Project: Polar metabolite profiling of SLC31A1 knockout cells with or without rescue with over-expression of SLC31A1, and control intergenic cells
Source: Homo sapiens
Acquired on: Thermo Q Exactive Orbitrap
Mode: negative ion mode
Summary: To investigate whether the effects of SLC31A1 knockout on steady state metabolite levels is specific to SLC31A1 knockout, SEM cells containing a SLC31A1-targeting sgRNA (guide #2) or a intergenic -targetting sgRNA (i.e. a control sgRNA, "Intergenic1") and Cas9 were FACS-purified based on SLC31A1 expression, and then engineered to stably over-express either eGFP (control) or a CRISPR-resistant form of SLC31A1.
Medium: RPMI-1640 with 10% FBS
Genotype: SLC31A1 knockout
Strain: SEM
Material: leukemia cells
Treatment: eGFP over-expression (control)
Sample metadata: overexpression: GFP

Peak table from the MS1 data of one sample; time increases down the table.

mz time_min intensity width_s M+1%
250.007 10.33 7.9e5 10 -
76.970 10.33 2.5e6 27 -
246.955 10.33 1.7e6 11 -
346.047 10.33 1.4e6 11 -
319.048 10.33 1.1e6 9 13
114.056 10.33 1.1e6 61 -
184.955 10.33 1.1e6 11 -
628.058 10.33 1.1e6 11 -
613.141 10.33 1.0e6 12 25
337.024 10.33 1.0e6 8 12
147.036 10.33 7.4e5 10 -
173.026 10.33 7.2e5 11 -
364.070 10.33 5.9e5 12 -
169.012 10.33 4.1e5 11 -
364.058 10.35 8.3e5 8 -
365.053 10.36 3.4e6 11 12
197.983 10.36 9.1e5 8 -
382.080 10.36 2.9e5 10 -
147.021 10.36 2.9e5 5 -
378.971 10.38 3.0e5 32 -
494.891 10.39 2.0e6 26 24
372.971 10.39 1.1e6 10 -
403.969 10.39 4.3e5 8 26
192.911 10.39 3.9e5 21 -
109.041 10.39 2.8e5 48 -
298.913 10.41 3.6e5 35 -
272.883 10.41 2.3e6 12 -
195.906 10.41 1.1e6 21 -
390.982 10.41 1.1e6 10 15
258.038 10.41 6.1e5 11 -
350.861 10.41 3.4e5 8 25
117.929 10.41 3.3e5 35 -
313.004 10.43 2.6e5 11 -
134.895 10.44 1.2e6 38 -
198.954 10.44 5.0e5 51 -
273.883 10.44 4.7e5 16 -
218.031 10.44 4.4e5 43 -
136.892 10.44 4.2e5 22 -
197.979 10.44 3.9e5 16 -
232.925 10.44 3.5e5 15 -
468.959 10.44 3.4e5 8 27
586.993 10.44 3.2e5 12 52
130.999 10.44 3.2e5 24 -
196.903 10.44 2.8e5 21 -
465.970 10.46 3.7e5 6 21
273.943 10.46 3.5e5 10 -
228.945 10.47 3.7e6 12 -
209.030 10.47 3.2e6 13 8
99.009 10.47 2.3e6 24 -
290.945 10.47 1.9e6 12 9
383.047 10.47 1.6e6 10 15
390.037 10.47 1.6e6 8 -
165.040 10.47 1.5e6 22 -
85.030 10.47 1.5e6 22 -
401.058 10.47 1.2e6 11 15
294.993 10.47 7.5e5 12 -
293.052 10.47 6.5e5 12 -
173.009 10.47 6.2e5 24 -
157.014 10.47 6.0e5 14 -
362.042 10.47 5.6e5 8 -
447.959 10.47 5.5e5 8 14
152.981 10.47 4.8e5 19 -
419.069 10.47 4.5e5 10 -
253.050 10.47 3.9e5 9 -
119.035 10.47 3.3e5 27 -
113.025 10.47 3.1e5 35 -
157.123 10.47 2.9e5 46 -
363.038 10.49 2.1e6 11 -
408.047 10.49 1.7e6 8 -
229.944 10.49 3.2e5 11 -
427.054 10.49 2.0e6 8 21
245.030 10.49 6.6e5 11 -
83.014 10.49 5.4e5 22 -
426.057 10.49 4.4e5 7 -
463.954 10.49 4.0e5 16 -
217.016 10.49 4.0e5 14 -
227.937 10.49 2.8e5 6 -
364.042 10.52 3.2e5 9 22
202.072 10.52 3.0e5 22 -
381.049 10.54 5.9e5 21 -
249.025 10.54 3.8e5 14 -
397.043 10.54 2.7e5 17 -
111.009 10.55 3.1e6 24 -
424.042 10.55 2.9e6 12 -
200.950 10.55 1.3e6 18 -
459.001 10.55 6.2e5 9 -
396.970 10.55 5.2e5 6 -
388.966 10.55 4.7e5 15 -
378.037 10.55 4.2e5 16 -
309.992 10.55 3.9e5 5 -
421.024 10.55 3.7e5 8 -
112.999 10.55 3.2e5 61 -
246.938 10.55 3.0e5 12 -
96.985 10.55 2.9e5 35 -
80.012 10.55 2.8e5 34 -
380.037 10.55 2.6e5 14 -
417.949 10.55 2.6e5 6 -
304.946 10.57 4.5e5 11 -
251.041 10.58 1.9e6 15 -
228.997 10.58 1.6e6 13 9
